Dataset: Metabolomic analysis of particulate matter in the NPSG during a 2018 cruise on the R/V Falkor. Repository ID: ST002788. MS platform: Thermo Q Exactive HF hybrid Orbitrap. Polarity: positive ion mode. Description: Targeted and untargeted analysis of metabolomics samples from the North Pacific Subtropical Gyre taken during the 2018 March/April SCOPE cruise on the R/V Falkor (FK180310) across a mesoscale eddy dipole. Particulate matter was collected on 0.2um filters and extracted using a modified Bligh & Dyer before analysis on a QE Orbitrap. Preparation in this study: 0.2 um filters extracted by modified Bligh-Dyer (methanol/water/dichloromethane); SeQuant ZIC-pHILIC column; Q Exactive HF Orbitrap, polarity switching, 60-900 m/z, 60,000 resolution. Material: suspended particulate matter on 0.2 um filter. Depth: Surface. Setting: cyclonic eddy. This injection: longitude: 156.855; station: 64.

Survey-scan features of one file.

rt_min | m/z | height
9.64 | 211.984 | 3.6e5
9.65 | 209.987 | 5.1e5
9.67 | 176.092 | 1.0e6
9.70 | 159.017 | 6.3e5
9.73 | 182.033 | 7.2e6
9.73 | 141.006 | 2.0e6
9.73 | 198.997 | 4.7e5
9.73 | 240.023 | 3.7e5
9.73 | 186.028 | 3.2e5
9.74 | 93.074 | 5.3e5
9.74 | 190.107 | 3.4e5
9.76 | 193.053 | 5.4e6
9.76 | 157.074 | 8.4e5
9.78 | 111.069 | 3.1e5
9.79 | 62.061 | 7.0e6
9.79 | 125.038 | 3.4e6
9.79 | 183.029 | 7.4e5
9.79 | 126.022 | 5.0e5
9.79 | 239.021 | 4.5e5
9.81 | 124.041 | 2.9e6
9.81 | 181.031 | 2.7e6
9.82 | 165.071 | 5.0e5
9.84 | 225.021 | 5.4e5
9.85 | 123.040 | 2.3e7
9.85 | 209.048 | 2.1e6
9.85 | 313.000 | 3.8e5
9.85 | 303.119 | 3.4e5
9.87 | 199.041 | 5.4e5
9.94 | 84.045 | 6.2e5
9.96 | 147.076 | 4.1e6
9.96 | 130.050 | 2.4e6
9.96 | 286.113 | 1.3e6
9.96 | 332.083 | 4.0e5
10.04 | 109.065 | 3.6e5
10.05 | 312.041 | 8.7e5
10.05 | 372.190 | 7.0e5
10.05 | 360.150 | 5.8e5
10.05 | 171.113 | 5.2e5
10.08 | 135.047 | 4.1e5
10.08 | 124.076 | 2.9e5
10.10 | 333.129 | 2.0e6
10.19 | 138.091 | 3.3e6
10.20 | 90.055 | 8.5e5
10.20 | 152.071 | 7.2e5
10.25 | 104.071 | 1.2e6
10.34 | 367.094 | 1.1e6
10.34 | 309.041 | 4.2e5
10.43 | 94.546 | 2.8e5
10.54 | 87.092 | 6.1e5
10.54 | 124.087 | 4.3e5
10.54 | 101.071 | 3.1e5
10.54 | 132.102 | 3.0e5
10.54 | 111.092 | 2.9e5
10.57 | 164.067 | 1.8e7
10.57 | 353.056 | 5.6e5
10.84 | 148.060 | 3.5e6
10.84 | 130.050 | 7.8e5
10.84 | 84.045 | 5.7e5
11.13 | 88.076 | 2.9e5
11.16 | 100.076 | 4.6e5
11.24 | 198.040 | 3.0e5
11.39 | 197.008 | 9.7e5
11.40 | 141.051 | 3.7e6
11.40 | 143.048 | 5.9e5
11.42 | 82.014 | 9.4e5
11.63 | 334.186 | 2.8e5
11.71 | 97.065 | 7.7e5
11.71 | 118.065 | 4.5e5
11.71 | 139.075 | 4.1e5
11.71 | 115.076 | 3.3e5
11.72 | 137.096 | 3.3e5
11.72 | 139.095 | 2.8e5
11.77 | 99.045 | 2.8e5
11.83 | 111.081 | 6.4e5
12.12 | 95.086 | 4.4e5
12.22 | 62.061 | 5.5e6
12.25 | 100.025 | 5.1e5
12.27 | 109.102 | 3.5e5
12.28 | 312.041 | 8.3e5
12.28 | 296.046 | 7.4e5
12.28 | 168.066 | 3.6e5
12.30 | 87.092 | 3.9e5
12.36 | 155.982 | 3.7e5
12.41 | 122.007 | 4.1e5
12.45 | 142.052 | 4.7e5
12.45 | 151.035 | 4.3e5
12.51 | 97.992 | 2.3e6
12.56 | 139.018 | 4.5e6
12.83 | 166.046 | 7.8e5
12.86 | 180.044 | 9.1e5
12.92 | 224.979 | 2.8e5
12.97 | 202.997 | 4.2e6
12.97 | 146.980 | 1.6e6
12.98 | 250.988 | 1.6e7
12.98 | 212.095 | 1.3e6
12.98 | 218.975 | 9.8e5
12.98 | 338.342 | 7.1e5
12.98 | 204.995 | 6.4e5
12.98 | 292.014 | 4.9e5
12.98 | 282.279 | 3.3e5
12.98 | 94.546 | 3.1e5
13.00 | 244.024 | 7.8e6
13.00 | 260.001 | 1.9e6
13.00 | 262.034 | 3.2e5
13.00 | 114.559 | 3.0e5
13.09 | 353.936 | 1.9e6
13.09 | 355.934 | 7.7e5
13.09 | 111.092 | 6.6e5
13.10 | 227.128 | 4.0e5
13.12 | 465.926 | 8.2e6
13.12 | 391.958 | 5.5e6
13.12 | 276.964 | 3.7e6
13.12 | 695.914 | 2.7e6
13.12 | 822.991 | 1.4e6
13.12 | 366.909 | 1.4e6
13.12 | 810.907 | 1.1e6
13.12 | 294.975 | 8.8e5
13.12 | 365.011 | 7.9e5
13.12 | 596.897 | 7.2e5
13.12 | 407.936 | 5.9e5
13.12 | 367.958 | 5.7e5
13.12 | 575.977 | 5.3e5
13.12 | 319.988 | 5.1e5
13.12 | 711.891 | 5.1e5
13.12 | 420.901 | 4.5e5
13.12 | 460.983 | 4.4e5
13.12 | 293.991 | 4.1e5
13.13 | 133.028 | 2.0e7
13.13 | 248.022 | 1.2e7
13.13 | 363.015 | 5.9e6
13.13 | 478.009 | 4.8e6
13.13 | 593.003 | 4.5e6
13.13 | 580.920 | 3.0e6
13.13 | 707.997 | 3.0e6
13.13 | 94.046 | 2.8e6
13.13 | 230.995 | 2.5e6
13.13 | 317.991 | 2.5e6
13.13 | 350.932 | 2.4e6
13.13 | 292.942 | 1.5e6
13.13 | 221.008 | 1.4e6
13.13 | 481.903 | 1.2e6
13.13 | 697.910 | 1.2e6
13.13 | 250.017 | 1.1e6
13.13 | 135.024 | 9.4e5
13.13 | 333.968 | 9.2e5
13.13 | 368.942 | 7.1e5
13.13 | 494.869 | 6.2e5
13.13 | 824.988 | 4.9e5
13.13 | 448.899 | 4.3e5
13.13 | 496.865 | 3.2e5
13.15 | 94.546 | 3.3e5
13.16 | 111.092 | 4.6e5
13.18 | 696.914 | 5.4e5
13.18 | 95.044 | 4.6e5
13.18 | 823.990 | 3.6e5
13.18 | 765.494 | 3.2e5
13.21 | 318.992 | 4.2e5
13.24 | 144.982 | 3.6e6
13.24 | 101.071 | 1.0e6
13.24 | 111.092 | 8.8e5
13.24 | 137.983 | 5.8e5
13.24 | 97.076 | 3.8e5
13.24 | 252.977 | 3.5e5
13.34 | 265.003 | 1.6e6
13.34 | 223.977 | 3.8e5
13.51 | 87.092 | 5.6e5
13.51 | 111.092 | 5.5e5
13.51 | 94.547 | 2.7e5
13.76 | 268.014 | 1.1e6
13.76 | 203.998 | 4.6e5
13.76 | 183.102 | 4.2e5
13.76 | 121.101 | 3.1e5
13.93 | 123.081 | 1.5e6
13.96 | 169.086 | 6.7e5
14.02 | 312.041 | 5.8e5
14.13 | 182.032 | 5.6e5
14.88 | 123.040 | 2.1e7
14.88 | 139.018 | 4.4e6
14.88 | 166.064 | 2.1e6
14.88 | 224.979 | 7.1e5
14.88 | 87.092 | 5.6e5
14.90 | 296.046 | 8.8e5
15.02 | 104.071 | 3.5e5
15.43 | 166.046 | 6.9e5
15.68 | 61.040 | 6.4e5
15.79 | 170.068 | 9.2e5
15.91 | 183.029 | 4.4e5
15.94 | 114.092 | 3.6e5
16.28 | 180.044 | 8.5e5
16.31 | 197.008 | 8.4e5
16.32 | 124.044 | 7.9e5
16.75 | 175.119 | 6.7e5
16.98 | 181.031 | 1.5e6
17.68 | 239.021 | 2.7e5
17.82 | 199.041 | 4.0e5
17.85 | 155.982 | 4.0e5
17.85 | 225.021 | 3.4e5
17.97 | 142.052 | 4.8e5
18.26 | 141.051 | 3.9e6
18.57 | 214.090 | 5.4e5
